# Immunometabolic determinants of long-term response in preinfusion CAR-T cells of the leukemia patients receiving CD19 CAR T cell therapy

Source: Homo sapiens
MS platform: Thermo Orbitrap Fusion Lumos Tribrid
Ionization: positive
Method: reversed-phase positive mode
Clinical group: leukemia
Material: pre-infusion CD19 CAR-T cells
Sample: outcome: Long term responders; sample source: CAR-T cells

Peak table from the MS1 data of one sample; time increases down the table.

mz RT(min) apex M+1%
137.132 3.07 1.2e6 -
269.978 3.07 2.3e5 -
113.107 3.08 7.4e5 -
130.050 3.08 7.3e5 -
124.039 3.09 8.1e5 -
114.055 3.09 5.9e5 -
102.970 3.09 3.7e5 -
462.147 3.09 3.1e5 -
129.055 3.10 2.2e5 -
255.232 3.10 1.9e5 -
136.953 3.11 4.4e5 -
139.050 3.12 4.8e5 -
320.091 3.12 2.4e5 -
125.003 3.12 2.0e5 -
137.132 3.13 1.2e6 -
113.107 3.13 7.8e5 -
113.964 3.13 6.5e5 -
125.036 3.14 7.2e5 -
123.117 3.14 3.1e5 -
127.039 3.16 8.7e5 -
125.056 3.16 2.3e5 -
113.034 3.17 8.4e5 -
126.055 3.18 6.7e5 -
116.966 3.19 8.3e5 -
224.068 3.20 4.4e5 -
232.056 3.20 2.7e5 -
211.077 3.21 5.3e5 -
244.049 3.21 2.1e5 -
137.132 3.22 1.2e6 -
519.139 3.22 9.2e5 -
413.123 3.22 2.5e5 -
226.048 3.22 1.9e5 -
113.107 3.23 7.2e5 -
110.060 3.23 5.4e5 -
128.071 3.23 4.2e5 -
419.093 3.23 2.0e5 -
419.141 3.23 1.9e5 -
124.076 3.24 9.2e5 -
258.055 3.24 2.7e5 -
225.067 3.24 2.1e5 -
268.030 3.24 2.0e5 -
242.011 3.24 2.0e5 -
411.085 3.24 1.9e5 -
401.130 3.24 1.9e5 -
142.086 3.25 3.6e5 -
287.008 3.25 3.4e5 -
129.127 3.25 3.0e5 -
135.945 3.26 1.0e6 -
327.008 3.26 5.9e5 -
503.108 3.26 4.0e5 -
122.096 3.27 5.3e5 -
126.055 3.29 6.8e5 -
113.034 3.30 8.4e5 -
371.129 3.30 5.8e5 -
202.089 3.30 1.9e5 -
137.132 3.31 1.2e6 15
130.050 3.31 6.9e5 -
125.036 3.31 6.7e5 -
300.062 3.33 1.2e6 -
207.032 3.33 2.5e5 -
285.027 3.33 1.8e5 -
135.945 3.35 1.1e6 -
118.943 3.36 1.0e6 -
229.002 3.36 8.3e5 -
127.039 3.36 8.2e5 -
113.964 3.36 5.9e5 -
107.950 3.36 2.9e5 -
113.107 3.37 7.4e5 -
144.066 3.37 4.4e5 -
371.137 3.38 2.1e5 -
301.059 3.39 8.0e5 -
132.065 3.39 4.4e5 -
334.102 3.40 2.1e5 -
111.117 3.40 1.9e5 -
109.101 3.41 4.5e5 -
286.989 3.41 2.6e5 -
375.095 3.42 8.5e5 -
300.080 3.42 2.1e5 -
137.132 3.43 1.2e6 -
135.945 3.43 1.1e6 -
124.039 3.44 8.0e5 -
126.055 3.44 6.7e5 -
134.987 3.47 3.9e5 -
235.169 3.47 3.5e5 -
144.961 3.48 2.3e5 -
176.092 3.49 5.0e5 -
176.981 3.49 2.6e5 -
266.998 3.49 2.0e5 -
146.938 3.49 2.0e5 -
137.132 3.50 1.1e6 -
126.055 3.51 6.6e5 -
113.107 3.53 6.8e5 -
125.036 3.54 7.9e5 -
178.284 3.56 3.2e5 -
130.050 3.59 7.7e5 -
376.096 3.59 2.0e5 -
164.948 3.61 2.4e5 -
118.943 3.62 9.8e5 -
139.050 3.63 4.2e5 -
178.286 3.63 3.2e5 -
